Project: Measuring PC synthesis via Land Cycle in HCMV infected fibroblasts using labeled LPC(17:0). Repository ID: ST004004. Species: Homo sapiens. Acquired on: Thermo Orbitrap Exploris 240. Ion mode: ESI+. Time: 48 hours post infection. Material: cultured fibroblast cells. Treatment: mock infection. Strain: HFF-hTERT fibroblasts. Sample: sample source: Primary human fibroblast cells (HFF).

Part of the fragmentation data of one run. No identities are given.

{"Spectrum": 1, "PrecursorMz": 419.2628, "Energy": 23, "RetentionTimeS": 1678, "mz_array": [55.1980, 62.9791, 82.6864, 84.3085, 85.8250, 116.5997, 120.1054, 160.0067], "intensity_array": [0.716, 0.987, 0.803, 0.967, 0.714, 1.000, 0.777, 0.772]}

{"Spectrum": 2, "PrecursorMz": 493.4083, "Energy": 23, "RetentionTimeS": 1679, "mz_array": [53.9098, 88.8715, 88.9390, 128.1362, 205.2054, 379.4094, 406.2245, 470.3254], "intensity_array": [0.952, 0.872, 0.956, 0.844, 1.000, 0.907, 0.916, 0.877]}

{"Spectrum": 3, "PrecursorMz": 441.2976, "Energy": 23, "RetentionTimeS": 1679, "mz_array": [63.0518, 84.0968, 91.8691, 127.1598, 225.0537, 441.2967], "intensity_array": [0.061, 0.067, 0.066, 0.068, 0.077, 1.000]}

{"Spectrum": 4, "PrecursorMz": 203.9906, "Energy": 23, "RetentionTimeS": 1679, "mz_array": [80.9831, 203.9905], "intensity_array": [0.178, 1.000]}

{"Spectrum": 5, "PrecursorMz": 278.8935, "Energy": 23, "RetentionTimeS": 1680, "mz_array": [88.9462, 93.8650, 149.0232, 191.0427], "intensity_array": [0.687, 0.611, 1.000, 0.800]}

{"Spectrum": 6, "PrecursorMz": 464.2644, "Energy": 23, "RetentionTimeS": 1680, "mz_array": [60.9544, 68.9027, 110.0064, 211.0708, 321.8388], "intensity_array": [0.834, 0.867, 1.000, 0.878, 0.872]}

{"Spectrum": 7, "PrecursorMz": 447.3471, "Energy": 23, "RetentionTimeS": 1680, "mz_array": [52.8590, 54.5397, 63.8814, 72.1855, 78.2211, 95.8188, 103.7444, 157.9699, 174.4292, 279.4957, 284.6157, 429.1463], "intensity_array": [0.411, 0.439, 0.416, 0.469, 0.377, 0.438, 0.413, 0.409, 0.446, 0.452, 0.429, 1.000]}

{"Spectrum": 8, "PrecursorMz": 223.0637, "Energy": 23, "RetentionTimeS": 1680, "mz_array": [50.2384, 61.8670, 61.9733, 90.6879, 113.6746, 129.3098, 223.0636], "intensity_array": [0.138, 0.172, 0.171, 0.161, 0.151, 0.159, 1.000]}

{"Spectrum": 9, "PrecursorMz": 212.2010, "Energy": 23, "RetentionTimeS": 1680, "mz_array": [54.3920, 63.8079, 68.4977, 70.1317, 73.3630, 73.5358, 76.4470, 89.6320, 100.2385, 137.0329, 138.9039, 139.7413, 212.2010], "intensity_array": [0.102, 0.092, 0.096, 0.097, 0.097, 0.113, 0.106, 0.118, 0.100, 0.102, 0.097, 0.094, 1.000]}

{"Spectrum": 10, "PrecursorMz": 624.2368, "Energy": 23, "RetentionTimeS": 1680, "mz_array": [228.0796, 295.1028, 507.2180, 551.7805, 555.9271], "intensity_array": [0.679, 1.000, 0.626, 0.632, 0.631]}

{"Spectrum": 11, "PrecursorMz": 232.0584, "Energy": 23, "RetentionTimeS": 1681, "mz_array": [88.9783, 123.9641, 135.9571, 146.0874, 232.0581], "intensity_array": [0.122, 0.098, 0.093, 0.101, 1.000]}

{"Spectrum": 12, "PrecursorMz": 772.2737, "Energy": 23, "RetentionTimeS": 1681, "mz_array": [338.1905, 399.4959, 402.4563, 459.1783], "intensity_array": [0.815, 0.893, 0.973, 1.000]}

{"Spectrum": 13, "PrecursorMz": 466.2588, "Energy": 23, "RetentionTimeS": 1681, "mz_array": [58.0535, 61.0327, 145.1845, 196.9381, 210.2140, 273.1444, 325.1072, 342.3425, 371.3795, 460.8384], "intensity_array": [0.832, 0.795, 0.859, 0.826, 0.901, 0.851, 0.886, 0.874, 1.000, 0.808]}

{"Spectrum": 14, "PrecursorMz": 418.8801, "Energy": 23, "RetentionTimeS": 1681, "mz_array": [50.1715, 129.8862, 136.2403, 170.2500, 236.0612], "intensity_array": [1.000, 0.925, 0.880, 0.909, 0.844]}

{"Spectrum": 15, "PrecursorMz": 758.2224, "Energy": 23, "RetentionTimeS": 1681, "mz_array": [90.9768, 112.1196, 117.0909, 147.0844, 149.0450, 167.0557, 177.8865, 184.0734, 221.0847, 225.0431, 239.0951, 281.0506, 295.1049, 299.0617, 341.0189, 355.0701, 359.0284, 415.0360, 429.0881, 503.1076, 628.6575, 672.5191, 758.2215], "intensity_array": [0.050, 0.049, 0.049, 0.052, 0.108, 0.070, 0.052, 0.079, 0.174, 0.084, 0.223, 0.309, 0.057, 1.000, 0.099, 0.568, 0.465, 0.478, 0.619, 0.596, 0.052, 0.055, 0.116]}

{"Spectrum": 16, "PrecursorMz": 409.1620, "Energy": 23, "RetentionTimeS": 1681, "mz_array": [104.0396, 130.0988, 269.0424, 318.7939, 333.7180, 389.7639, 409.1623], "intensity_array": [0.133, 0.134, 0.161, 0.188, 0.217, 0.157, 1.000]}

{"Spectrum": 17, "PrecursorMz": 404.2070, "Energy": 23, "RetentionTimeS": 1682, "mz_array": [61.8857, 84.9182, 101.0495, 108.1021, 336.9806], "intensity_array": [1.000, 0.962, 0.979, 0.881, 0.911]}

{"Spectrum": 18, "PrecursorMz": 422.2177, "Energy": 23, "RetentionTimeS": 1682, "mz_array": [55.0484, 130.9822, 190.8512, 200.1683, 276.0944, 370.4407, 396.8338], "intensity_array": [0.997, 0.985, 0.943, 0.900, 0.901, 0.893, 1.000]}

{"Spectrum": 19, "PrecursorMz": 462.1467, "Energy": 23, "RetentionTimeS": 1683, "mz_array": [53.9129, 64.0552, 212.9829, 272.7893], "intensity_array": [0.861, 1.000, 0.896, 0.922]}

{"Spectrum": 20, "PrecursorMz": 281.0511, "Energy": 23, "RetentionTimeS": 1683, "mz_array": [66.0488, 116.8746, 149.8850, 267.2467, 281.0519], "intensity_array": [0.641, 0.799, 0.716, 0.831, 1.000]}

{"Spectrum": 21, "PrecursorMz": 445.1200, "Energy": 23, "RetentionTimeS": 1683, "mz_array": [81.9829, 125.9517, 193.8312, 211.1366, 288.0892, 341.0193, 359.0285], "intensity_array": [0.530, 0.473, 0.461, 0.465, 0.483, 0.508, 1.000]}

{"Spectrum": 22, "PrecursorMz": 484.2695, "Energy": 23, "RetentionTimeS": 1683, "mz_array": [191.8120, 353.2234, 365.7906, 484.2752], "intensity_array": [0.393, 0.434, 0.437, 1.000]}

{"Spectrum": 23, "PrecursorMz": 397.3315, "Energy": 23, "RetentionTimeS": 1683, "mz_array": [64.0737, 82.8781, 135.1744, 172.1211, 339.7066, 397.3308], "intensity_array": [0.206, 0.220, 0.245, 0.239, 0.326, 1.000]}

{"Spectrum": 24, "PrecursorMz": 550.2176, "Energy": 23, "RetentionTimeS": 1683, "mz_array": [60.8899, 75.9736, 109.0011, 124.1594, 236.9169, 266.9948, 280.7259, 532.5473], "intensity_array": [0.753, 0.763, 0.804, 0.779, 0.693, 0.790, 0.878, 1.000]}

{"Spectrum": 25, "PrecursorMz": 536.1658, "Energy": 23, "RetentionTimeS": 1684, "mz_array": [56.9389, 83.9034, 124.0425, 281.0511, 299.0616, 312.9195, 404.3384, 415.0366, 503.1057], "intensity_array": [0.263, 0.248, 0.242, 0.286, 1.000, 0.257, 0.260, 0.382, 0.380]}

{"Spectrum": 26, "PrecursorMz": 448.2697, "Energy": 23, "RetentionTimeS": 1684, "mz_array": [51.0075, 61.0204, 62.0403, 85.8967, 167.1335, 227.2455], "intensity_array": [0.844, 0.847, 0.797, 0.765, 1.000, 0.827]}

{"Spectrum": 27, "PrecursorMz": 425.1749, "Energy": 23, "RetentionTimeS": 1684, "mz_array": [133.8508, 391.0140, 425.1742], "intensity_array": [0.213, 0.222, 1.000]}

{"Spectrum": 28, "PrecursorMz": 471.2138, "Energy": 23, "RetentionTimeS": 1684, "mz_array": [52.0440, 351.0966, 378.3698, 401.3147, 471.2143], "intensity_array": [0.187, 0.219, 0.201, 0.196, 1.000]}

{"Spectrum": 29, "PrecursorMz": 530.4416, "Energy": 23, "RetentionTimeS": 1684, "mz_array": [282.3134, 320.3421, 356.2346, 409.1245], "intensity_array": [1.000, 0.979, 0.975, 0.992]}

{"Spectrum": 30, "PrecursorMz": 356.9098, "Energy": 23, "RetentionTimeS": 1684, "mz_array": [128.0506, 153.9290, 159.0627, 192.0150], "intensity_array": [1.000, 0.894, 0.848, 0.940]}
